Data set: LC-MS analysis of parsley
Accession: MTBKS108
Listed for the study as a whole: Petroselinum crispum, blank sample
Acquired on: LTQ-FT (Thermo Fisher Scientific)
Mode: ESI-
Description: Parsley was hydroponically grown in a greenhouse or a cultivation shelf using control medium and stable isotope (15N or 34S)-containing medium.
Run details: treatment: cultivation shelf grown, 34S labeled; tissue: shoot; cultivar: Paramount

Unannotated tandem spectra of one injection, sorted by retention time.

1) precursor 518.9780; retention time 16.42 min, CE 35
dominant (>20%)	343.0311 / 385.1049
intermediate (5-20%)	236.9430 / 305.2039 / 346.9680 / 357.2020 / 420.8237 / 500.2500
minor (<5%)	431.2062

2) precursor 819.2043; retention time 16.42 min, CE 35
dominant (>20%)	647.3488

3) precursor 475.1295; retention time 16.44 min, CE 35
dominant (>20%)	133.0676 / 303.0553 / 340.9579 / 393.1418
intermediate (5-20%)	191.0123 / 241.2468 / 269.0616 / 359.1769 / 389.3353 / 403.2404 / 427.3482 / 455.3722 / 457.2683
minor (<5%)	329.0141 / 385.3996

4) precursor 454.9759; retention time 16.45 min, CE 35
dominant (>20%)	321.0645

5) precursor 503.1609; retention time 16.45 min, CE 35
dominant (>20%)	327.0601 / 331.1376 / 368.9827
intermediate (5-20%)	191.0685 / 289.1357 / 387.1033 / 431.4171 / 474.1398 / 484.8738

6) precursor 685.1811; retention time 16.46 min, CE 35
dominant (>20%)	667.1878 / 668.3122
intermediate (5-20%)	303.0148 / 304.0875 / 321.0299 / 342.9770 / 344.0510 / 520.9107 / 521.8940 / 540.2271 / 582.4074 / 625.1673 / 626.2480
minor (<5%)	345.1308 / 581.2432

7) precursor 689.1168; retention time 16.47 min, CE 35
dominant (>20%)	346.2851 / 347.1942 / 497.1343 / 507.0795 / 517.2498 / 554.9103 / 573.3958 / 671.2743
intermediate (5-20%)	223.0815 / 227.1695 / 423.0552 / 497.8643 / 591.1356 / 603.3298 / 608.9937 / 611.2397 / 642.6682 / 670.4373

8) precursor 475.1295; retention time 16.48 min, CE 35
dominant (>20%)	132.9844 / 385.1769
intermediate (5-20%)	285.9630 / 341.1295 / 345.2820 / 370.8468 / 394.8412 / 402.9570 / 438.2015 / 456.9455
minor (<5%)	303.2342 / 343.3743 / 430.9798

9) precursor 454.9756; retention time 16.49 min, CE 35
dominant (>20%)	321.0613
minor (<5%)	320.2723

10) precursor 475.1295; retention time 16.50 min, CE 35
dominant (>20%)	304.9681 / 343.0369

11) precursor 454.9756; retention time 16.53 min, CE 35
dominant (>20%)	321.0633

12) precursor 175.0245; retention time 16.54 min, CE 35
dominant (>20%)	114.9551
intermediate (5-20%)	112.9688
minor (<5%)	85.0244
